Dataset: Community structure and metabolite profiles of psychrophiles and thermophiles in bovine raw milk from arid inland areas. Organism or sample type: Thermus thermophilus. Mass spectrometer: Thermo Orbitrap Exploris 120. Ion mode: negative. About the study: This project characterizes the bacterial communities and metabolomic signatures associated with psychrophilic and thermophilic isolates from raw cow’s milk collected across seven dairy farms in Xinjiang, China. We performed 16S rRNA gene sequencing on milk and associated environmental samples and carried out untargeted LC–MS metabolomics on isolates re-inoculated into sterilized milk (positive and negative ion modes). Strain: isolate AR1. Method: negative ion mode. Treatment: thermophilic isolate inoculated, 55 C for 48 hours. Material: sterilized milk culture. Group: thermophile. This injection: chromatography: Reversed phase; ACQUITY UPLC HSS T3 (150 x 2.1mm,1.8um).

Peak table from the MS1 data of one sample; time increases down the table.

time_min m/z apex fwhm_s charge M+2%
5.35 350.8610 1.4e4 1 - -
5.35 327.1616 1.3e4 2 - -
5.36 166.0513 7.4e4 3 - -
5.36 223.0288 6.5e4 2 - -
5.36 319.0488 4.5e4 2 - -
5.36 663.1381 3.5e4 2 - -
5.36 441.1928 2.5e4 12 - -
5.36 500.0557 2.3e4 3 - -
5.36 219.1233 2.1e4 1 - -
5.36 324.1645 2.1e4 2 - -
5.36 198.9546 2.1e4 10 - -
5.36 114.0200 1.4e4 3 - -
5.36 536.9874 5.6e4 30 1 -
5.36 579.0941 4.2e4 3 - -
5.36 460.0103 4.0e4 8 - -
5.36 309.1536 2.3e4 7 - -
5.36 314.8962 2.2e4 12 - -
5.36 534.1395 2.1e4 16 - -
5.36 441.2465 1.7e4 2 - -
5.36 451.2745 1.4e4 2 - -
5.36 409.2028 1.3e4 3 - -
5.37 594.9649 7.5e4 2 - -
5.37 300.9663 4.3e4 55 - -
5.37 517.0575 2.5e4 2 - -
5.37 155.0102 2.2e4 44 - -
5.37 118.9271 8.1e4 2 - -
5.37 128.0356 4.4e4 77 - -
5.37 237.9169 2.4e4 21 - -
5.37 239.9133 2.2e4 10 - -
5.37 332.9168 1.9e4 4 - -
5.37 196.8537 1.8e4 3 - -
5.37 742.5422 1.7e4 8 - -
5.37 473.0388 7.6e4 20 1 61
5.37 849.1894 4.9e4 4 - -
5.37 256.0943 4.1e4 26 - -
5.37 256.8467 3.1e4 23 - -
5.37 315.0581 2.6e4 3 - -
5.37 257.0396 2.4e4 2 - -
5.37 582.0342 1.9e4 11 - -
5.37 303.0040 1.7e4 4 - -
5.37 198.9887 1.6e4 8 - -
5.38 130.0876 1.1e5 23 - -
5.38 361.0813 2.0e4 12 - -
5.38 183.9891 1.6e4 7 - -
5.38 647.0922 1.4e4 3 - -
5.38 114.9344 1.3e5 19 - -
5.38 363.0514 5.2e4 3 1 -
5.38 267.1971 3.4e4 4 - -
5.38 183.1031 1.9e4 5 - -
5.38 139.0040 1.3e4 1 - -
5.39 547.0681 1.2e5 2 1 -
5.39 330.9196 3.0e4 16 - -
5.39 226.0726 2.6e4 3 - -
5.39 336.2268 2.5e4 9 - -
5.39 201.9065 2.1e4 8 - -
5.39 165.0561 1.5e4 2 - -
5.39 474.9677 1.5e4 5 - -
5.39 855.6613 1.4e4 2 - -
5.39 606.0322 1.4e4 4 - -
5.39 158.0098 1.3e4 2 - -
5.39 309.1726 1.3e4 1 - -
5.39 801.1723 9.7e4 2 1 -
5.39 699.1397 5.8e4 2 - -
5.39 635.1269 3.1e4 5 - -
5.39 283.1920 2.9e4 11 - -
5.39 799.0658 2.8e4 3 - -
5.39 971.1855 2.2e4 4 - -
5.39 735.0525 1.8e4 4 - -
5.39 848.6515 1.6e4 2 - -
5.39 874.6688 1.4e4 2 - -
5.39 150.9982 1.4e4 5 - -
5.40 123.9023 1.1e5 15 - -
5.40 459.0093 8.5e4 34 - -
5.40 193.0873 8.5e4 4 - -
5.40 317.0894 4.9e4 2 - -
5.40 478.0211 4.1e4 27 - -
5.40 281.0460 3.5e4 2 - -
5.40 461.0083 2.6e4 14 - -
5.40 901.0972 2.3e4 2 - -
5.40 347.1058 2.2e4 3 - -
5.40 404.1051 1.6e4 6 - -
5.40 194.9177 1.6e4 2 - -
5.40 241.1812 1.4e4 8 - -
5.40 229.1092 1.3e4 1 - -
5.40 383.0716 1.2e5 3 1 -
5.40 315.2547 1.7e4 5 - -
5.40 195.9128 1.6e4 3 - -
5.40 312.0957 1.5e4 4 - -
5.40 659.0113 1.5e4 4 - -
5.41 169.0146 1.5e5 76 1 -
5.41 116.9342 2.4e4 14 - -
5.41 174.8874 2.1e4 9 - -
5.41 690.5826 1.7e4 6 - -
5.41 400.0597 1.6e4 2 - -
5.41 197.0223 1.4e4 1 - -
5.41 603.0733 1.4e4 4 - -
5.41 173.0822 1.3e4 3 - -
5.41 293.2128 1.3e5 5 1 -
5.41 112.9553 3.7e4 20 - -
5.41 363.0651 2.4e4 2 - -
5.41 337.2391 2.1e4 3 - -
5.41 410.0523 1.8e4 3 - -
5.41 296.8295 1.3e4 3 - -
5.41 683.0093 1.3e4 1 - -
5.41 731.5447 1.2e4 3 - -
5.42 477.0203 8.9e4 35 - -
5.42 273.9723 5.8e4 53 - -
5.42 347.0564 5.8e4 2 1 -
5.42 450.2717 3.3e4 4 - -
5.42 433.0726 3.0e4 2 - -
5.42 256.0729 2.2e4 9 - -
5.42 327.2183 2.0e4 8 - -
5.42 393.1385 1.9e4 3 - -
5.42 538.9863 1.9e4 4 - -
5.42 373.0441 1.9e4 3 - -
5.42 440.2428 7.9e4 3 1 32
5.42 522.2021 5.1e4 3 1 -
5.42 467.2619 3.7e4 2 - -
5.42 194.8561 1.9e4 9 - -
5.42 387.9705 1.5e4 4 - -
5.43 507.2621 2.8e4 2 - -
5.43 213.0560 2.3e4 4 - -
5.43 138.9709 1.8e4 3 - -
5.43 179.0353 1.6e4 6 - -
5.43 473.3279 1.6e4 3 - -
5.43 904.5075 2.3e4 2 - -
5.43 327.1611 2.0e4 1 - -
5.43 404.2660 1.6e4 2 - -
5.44 275.1691 3.0e4 3 - -
5.44 146.9662 2.0e4 10 - -
5.44 918.5252 6.4e4 3 1 55
5.44 115.0404 2.1e4 11 - -
5.44 747.5680 1.8e4 2 - -
5.44 162.0492 1.8e4 7 - -
5.44 737.1596 1.7e4 7 - -
5.44 144.9160 1.7e4 3 - -
5.44 409.2452 1.5e4 4 - -
5.44 397.3689 1.3e4 4 - -
5.45 269.0283 5.6e4 53 - -
5.45 517.0577 3.6e4 2 1 -
5.45 255.1970 3.4e4 6 - -
5.45 340.9587 1.8e4 43 - -
5.45 323.1541 1.5e4 1 - -
5.45 531.1190 1.5e4 5 - -
5.45 383.1881 1.4e4 3 - -
5.45 323.1870 2.6e4 3 - -
5.45 271.1204 2.0e4 14 - -
5.45 281.2127 1.8e4 3 - -
5.45 312.9638 1.7e4 5 - -
5.46 503.0556 5.0e4 22 - -
5.46 913.2021 4.7e4 3 - -
5.46 334.0513 2.2e4 18 - -
5.46 637.2869 1.9e4 2 - -
5.46 586.0827 1.9e4 5 - -
5.46 164.9275 1.5e4 2 - -
5.46 913.5296 3.8e4 2 1 -
5.46 333.0776 2.7e4 2 - -
5.46 348.9712 1.5e4 3 - -
5.46 179.9892 1.5e4 3 - -
5.47 360.0849 3.6e4 25 - -
5.47 932.5404 3.3e4 3 - -
5.47 489.2139 2.7e4 3 - -
5.47 331.2497 2.2e4 3 - -
5.47 355.2243 1.6e4 10 - -
5.47 225.0255 1.0e5 3 - -
5.47 285.0656 6.5e4 3 - -
5.47 479.0189 2.5e4 16 - -
5.47 382.9884 2.2e4 14 - -
5.47 195.9128 1.5e4 3 - -
5.47 175.0500 1.5e4 3 - -
5.48 224.0275 1.4e5 3 1 -
5.48 335.2234 1.2e5 8 - -
5.48 587.1256 2.4e4 5 - -
5.48 369.1382 2.1e4 3 - -
5.48 647.4670 2.0e4 7 - -
5.48 151.0404 1.9e4 10 - -
5.48 211.0988 1.9e4 10 - -
5.48 871.4708 1.9e4 3 - -
5.48 116.0356 1.7e4 10 - -
5.48 469.2582 1.7e4 2 - -
5.48 236.1056 1.5e4 4 - -
5.48 312.0956 1.4e4 2 - -
5.48 865.1841 9.7e4 2 1 -
5.48 389.1891 5.8e4 2 - -
5.48 255.9685 2.7e4 7 - -
5.48 341.2335 2.6e4 3 - -
5.48 629.1730 2.3e4 5 - -
5.48 137.9869 2.3e4 8 - -
5.48 144.0457 2.1e4 19 - -
5.48 384.3571 2.0e4 4 - -
5.48 166.9988 2.0e4 2 - -
5.48 215.0331 1.8e4 5 - -
5.48 194.8560 1.8e4 3 - -
5.48 119.0352 1.8e4 7 - -
5.48 327.2547 1.7e4 15 - -
5.48 435.1483 1.5e4 3 - -
5.49 323.1692 3.5e4 8 - -
5.49 475.0363 1.7e4 1 - -
5.49 198.0047 1.6e4 7 - -
5.49 280.2368 1.4e4 1 - -
5.49 405.3048 1.3e4 2 - -
5.49 371.2000 1.3e4 3 - -
5.49 481.3321 1.2e4 2 - -
5.49 114.0563 2.1e4 20 - -
5.49 538.9867 2.0e4 3 - -
5.49 361.0812 1.7e4 3 - -
5.49 258.0235 1.6e4 1 - -
5.49 399.2757 1.5e4 3 - -
5.49 587.3303 1.4e4 5 - -
5.49 849.6508 1.4e4 2 - -
5.50 639.0014 3.3e4 25 - -
5.50 405.2317 2.4e4 12 - -
5.50 355.1587 2.1e4 19 - -
5.50 504.0561 1.7e4 8 - -
5.50 785.1767 1.7e4 2 - -
5.50 111.0090 1.5e4 5 - -
5.50 123.9023 1.0e5 8 - -
5.50 118.9271 8.2e4 2 - -
5.50 549.0839 8.1e4 3 1 -
5.50 406.0907 7.7e4 37 - -
5.50 299.0785 4.1e4 2 - -
5.50 286.9869 2.4e4 22 - -
5.50 272.9808 1.7e4 6 - -
5.50 197.0221 1.4e4 4 - -
5.51 243.1969 5.5e4 4 - -
5.51 763.1512 4.3e4 3 - -
5.51 284.2679 2.3e4 4 - -
5.51 705.4725 1.8e4 6 - -
5.51 170.0179 1.7e4 4 - -
5.51 275.0540 1.6e4 4 - -
5.51 515.1233 1.5e4 11 - -
5.51 502.0566 8.8e4 32 - -
5.51 459.2023 3.5e4 3 - -
5.51 227.0718 2.9e4 2 - -
5.51 258.9995 2.5e4 27 - -
5.51 803.5652 1.9e4 3 - -
5.51 313.0722 1.9e4 1 - -
5.51 329.1530 1.5e4 1 - -
5.51 395.2664 1.3e4 2 - -
5.52 177.0923 9.9e4 2 - -
5.52 379.1565 8.5e4 3 1 -
5.52 485.1345 3.4e4 3 - -
5.52 689.0739 2.6e4 3 - -
5.52 291.1973 2.6e4 7 - -
5.52 375.1817 2.1e4 2 - -
5.52 441.1271 1.9e4 2 - -
5.52 314.8961 1.6e4 3 - -
5.52 671.2627 7.8e4 5 1 -
5.52 451.0871 6.4e4 3 1 -
5.52 191.1080 5.7e4 3 - -
5.52 214.8597 4.7e4 8 - -
5.52 699.1394 4.0e4 3 - -
5.52 605.0324 3.6e4 20 1 -
5.52 623.3458 2.9e4 2 - -
5.52 155.8659 2.8e4 7 - -
5.52 426.2007 2.8e4 11 - -
5.52 793.2849 2.5e4 3 - -
5.52 826.5622 2.4e4 12 - -
5.52 196.8536 2.3e4 12 - -
5.53 277.1813 9.5e4 4 1 -
5.53 398.0586 7.1e4 24 - -
5.53 369.1275 6.4e4 3 1 42
5.53 396.1467 5.3e4 3 - -
5.53 599.2215 3.1e4 3 - -
5.53 571.2900 2.9e4 2 - -
5.53 321.2206 2.8e4 1 - -
5.53 645.3279 2.7e4 1 - -
5.53 587.1262 2.7e4 3 - -
5.53 381.2244 2.4e4 2 - -
5.53 531.1188 2.3e4 8 - -
5.53 138.9709 2.0e4 5 - -
5.53 762.1351 1.8e4 2 - -
5.53 510.1733 1.7e4 3 - -
5.53 274.9762 1.7e4 2 - -
5.53 173.9578 1.7e4 2 - -
5.53 466.0581 1.4e4 2 - -
5.53 118.9271 6.5e4 2 - -
5.53 644.9613 6.4e4 2 - -
5.53 386.2552 4.4e4 3 - -
5.53 199.8514 4.4e4 11 - -
5.53 643.4450 3.1e4 2 - -
5.53 731.2280 2.6e4 2 - -
5.53 642.2712 2.4e4 3 - -
5.53 279.1639 2.4e4 2 - -
5.53 299.0989 2.1e4 13 - -
5.53 640.0020 1.5e4 3 - -
5.53 792.2885 4.1e4 5 - -
5.53 799.0654 2.6e4 2 - -
5.53 479.0193 2.3e4 8 - -
5.53 623.2576 1.9e4 4 - -
5.53 691.1372 1.7e4 6 - -
5.53 361.0813 1.6e4 4 - -
5.54 977.2132 5.1e4 2 - -
5.54 112.9882 1.9e4 40 - -
5.54 199.1343 1.5e4 3 - -
5.54 196.9846 2.7e4 17 - -
5.54 183.0302 2.5e4 24 - -
5.54 316.7795 2.2e4 7 - -
5.54 296.8297 2.1e4 4 - -
5.54 393.1383 2.1e4 3 - -
5.54 405.3044 1.9e4 1 - -
5.54 271.0835 1.7e4 2 - -
5.54 298.8800 1.5e4 4 - -
5.55 929.1971 7.2e4 2 1 -
5.55 351.2212 5.4e4 2 - -
5.55 375.2755 4.0e4 5 - -
5.55 349.0720 3.5e4 6 - -
5.55 300.2549 3.2e4 3 - -
5.55 294.2160 2.7e4 2 - -
5.55 130.0876 1.1e5 13 - -
5.55 281.1256 5.7e4 2 - -
5.55 257.1762 3.2e4 4 - -
5.55 483.1403 2.9e4 2 - -
5.55 691.5392 1.5e4 2 - -
5.56 409.0998 1.7e5 2 1 -
5.56 223.1343 1.7e5 3 1 -
5.56 669.2674 1.6e5 2 1 -
5.56 464.0746 1.4e5 3 - -
5.56 359.0844 1.1e5 39 - -
5.56 789.2916 1.0e5 2 1 71
5.56 118.9271 8.8e4 6 - -
5.56 213.8801 5.3e4 30 - -
5.56 367.1334 4.0e4 2 - -
5.56 597.2270 2.5e4 2 - -
5.56 683.0093 2.2e4 10 - -
5.56 138.8903 1.6e4 8 - -
5.56 437.0567 9.5e4 2 - -
5.56 771.2805 8.9e4 2 1 44
5.56 377.1618 4.9e4 2 - -
5.56 729.2331 3.7e4 2 - -
5.56 439.0527 3.4e4 4 - -
5.56 519.0149 2.9e4 4 - -
5.56 419.0511 2.1e4 2 - -
5.56 931.4936 1.9e4 2 - -
5.57 189.0228 1.2e5 2 - -
5.57 427.0778 7.6e4 3 - -
5.57 394.1523 4.2e4 2 - -
5.57 877.4996 3.0e4 4 - -
5.57 182.9936 1.8e4 3 - -
5.57 177.0408 1.8e4 9 - -
5.57 191.0199 3.6e4 2 - -
5.57 552.1819 2.7e4 15 - -
5.57 154.9659 2.3e4 5 - -
5.57 198.0047 1.9e4 5 - -
5.57 566.2763 1.7e4 1 - -
5.57 213.0259 1.3e4 4 - -
5.58 641.0921 4.0e4 50 - -
5.58 600.0440 2.5e4 23 - -
5.58 151.0403 2.0e4 4 - -
5.58 842.5917 2.0e4 2 - -
5.58 528.1820 1.7e4 2 - -
5.58 674.5155 1.7e4 5 - -
5.58 111.0203 6.6e4 76 - -
5.58 917.4764 2.5e4 2 - -
5.58 180.0669 2.5e4 6 - -
5.58 715.5127 2.1e4 3 - -
5.58 121.9999 2.0e4 22 - -
5.58 214.8330 1.9e4 15 - -
5.58 281.2129 1.8e4 3 - -
5.59 201.9625 3.7e4 2 - -
5.59 517.9385 2.5e4 3 - -
5.59 152.0356 2.2e4 4 - -
5.59 114.0563 2.2e4 7 - -
5.59 930.6099 1.7e4 4 - -
5.59 485.9562 1.6e4 2 - -
5.59 405.3042 1.6e4 2 - -
5.59 355.2245 1.6e4 2 - -
5.59 396.0616 1.5e5 24 - -
5.59 597.0455 1.2e5 44 1 -
5.59 335.0519 7.8e4 3 - -
5.59 544.9580 5.5e4 3 - -
5.59 203.9603 3.9e4 2 - -
5.59 542.9601 3.7e4 2 - -
5.59 657.0120 3.6e4 14 1 -
5.59 343.2493 3.0e4 5 - -
5.59 546.9553 2.6e4 1 - -
5.59 198.9887 1.9e4 3 - -
5.59 137.9869 1.8e4 8 - -
5.59 173.9578 1.8e4 2 - -
5.59 241.1813 1.7e4 3 - -
5.60 597.1782 1.4e5 3 1 -
5.60 123.9023 1.1e5 36 - -
5.60 660.1737 4.9e4 2 - -
5.60 633.1551 4.5e4 2 - -
5.60 238.0838 2.5e4 28 - -
5.60 155.9941 2.3e4 10 - -
5.60 599.8986 2.1e4 2 - -
5.60 619.0895 2.1e4 2 - -
5.60 138.9709 2.0e4 7 - -
5.60 461.0083 1.7e4 6 - -
5.60 344.0568 4.8e4 4 - -
5.60 314.2422 2.2e4 4 - -
5.60 183.0051 2.0e4 20 - -
5.60 562.0255 1.9e4 6 - -
5.61 257.2126 3.8e4 6 - -
5.61 377.0862 3.3e4 7 - -
5.61 827.1635 3.3e4 4 - -
5.61 635.1533 3.1e4 16 - -
5.61 731.5439 2.4e4 4 - -
5.61 429.1985 2.3e4 5 - -
